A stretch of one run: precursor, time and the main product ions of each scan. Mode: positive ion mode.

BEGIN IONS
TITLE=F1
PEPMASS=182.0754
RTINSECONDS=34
77.037 5
91.038 5
91.055 9
95.050 4
97.954 4
97.969 12
105.932 3
108.044 4
108.078 4
113.963 6
118.066 8
119.049 21
123.043 24
128.065 4
131.975 5
136.075 100
137.079 8
138.081 4
140.962 4
141.956 14
147.046 19
156.912 4
157.969 5
159.969 27
163.944 5
165.054 92
165.193 6
166.056 14
169.925 3
177.981 6
END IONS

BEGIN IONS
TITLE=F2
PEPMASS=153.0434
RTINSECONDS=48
110.035 32
130.973 6
148.024 9
153.040 100
END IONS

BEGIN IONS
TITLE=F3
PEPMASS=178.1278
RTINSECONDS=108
84.959 12
106.991 17
119.049 100
149.012 36
150.013 18
154.936 14
155.974 19
END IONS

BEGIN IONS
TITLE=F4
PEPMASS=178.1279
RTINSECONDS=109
84.960 13
91.046 10
117.062 16
118.925 25
119.050 100
122.030 13
128.947 13
135.947 25
137.963 18
141.935 10
150.014 30
154.106 20
155.975 14
END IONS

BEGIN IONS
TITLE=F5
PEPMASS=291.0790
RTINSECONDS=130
103.052 8
115.967 14
146.913 5
163.019 8
165.965 7
201.972 10
205.861 8
211.087 9
221.072 8
226.068 7
227.209 7
231.028 7
231.085 11
241.033 8
246.044 7
248.870 6
251.082 20
256.946 10
264.905 9
265.100 7
266.955 10
273.081 11
288.929 11
289.089 100
291.080 50
END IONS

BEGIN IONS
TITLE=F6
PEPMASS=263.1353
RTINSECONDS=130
167.051 3
220.885 3
239.033 2
261.068 2
261.132 100
263.135 27
END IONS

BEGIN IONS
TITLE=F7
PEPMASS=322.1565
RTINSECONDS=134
84.081 7
97.990 6
130.091 6
159.076 4
197.939 8
199.175 4
204.054 4
207.051 4
233.123 5
247.028 6
263.067 4
289.177 7
290.132 6
302.152 4
303.081 3
303.146 100
304.150 14
305.141 5
322.159 22
END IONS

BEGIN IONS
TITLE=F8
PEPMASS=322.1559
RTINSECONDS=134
86.061 4
126.062 7
134.876 3
145.957 5
166.918 5
207.051 5
219.143 3
253.065 6
263.170 6
263.974 3
270.157 7
300.896 3
301.092 7
303.022 7
303.095 6
303.140 100
304.140 19
306.143 4
318.110 4
319.144 4
320.179 6
END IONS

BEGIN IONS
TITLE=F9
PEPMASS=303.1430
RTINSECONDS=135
84.041 7
128.942 8
151.073 11
154.088 8
157.116 6
160.993 9
165.016 9
170.063 9
176.952 6
198.035 11
208.103 8
226.895 9
227.878 8
245.023 7
257.069 10
263.923 8
270.945 6
276.121 6
280.899 9
285.081 10
295.057 11
301.136 6
303.139 100
END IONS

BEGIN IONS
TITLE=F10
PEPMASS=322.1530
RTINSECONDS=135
95.087 3
159.028 5
159.081 2
173.093 3
211.084 4
295.038 5
303.140 100
304.098 3
304.142 12
305.152 4
318.319 3
322.151 35
END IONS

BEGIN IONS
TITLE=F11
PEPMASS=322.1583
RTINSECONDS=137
75.042 7
89.059 5
131.059 8
166.086 4
172.015 5
172.961 7
205.093 9
232.060 10
238.868 7
261.158 6
262.205 8
263.020 7
268.911 6
273.032 5
273.161 10
275.145 4
285.859 9
303.096 4
303.141 100
304.137 12
305.159 11
317.113 10
320.111 5
322.158 24
END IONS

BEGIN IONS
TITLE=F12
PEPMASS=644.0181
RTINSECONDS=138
80.945 6
81.071 8
191.966 12
204.954 9
215.113 11
230.975 9
248.911 7
293.079 8
294.042 6
296.867 9
335.921 7
339.907 6
341.196 7
365.017 7
384.008 6
396.921 8
400.955 6
415.981 8
421.019 9
437.021 7
458.131 6
524.850 9
529.053 6
533.906 8
538.022 7
559.211 7
573.506 12
577.101 7
579.807 7
581.308 6
602.026 13
603.018 7
618.972 9
640.999 10
641.969 10
644.010 100
END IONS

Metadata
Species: Homo sapiens
Instrument: maXis impact HD
Preparation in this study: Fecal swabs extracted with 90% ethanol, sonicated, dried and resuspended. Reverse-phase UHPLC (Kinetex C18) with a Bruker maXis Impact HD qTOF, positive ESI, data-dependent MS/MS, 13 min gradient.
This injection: method: reverse-phase C18 LC-MS, maXis Impact HD qTOF; material: stool (fecal swab); extract: 90% ethanol-water
Title: American Gut Phase 1 - Metabolomics
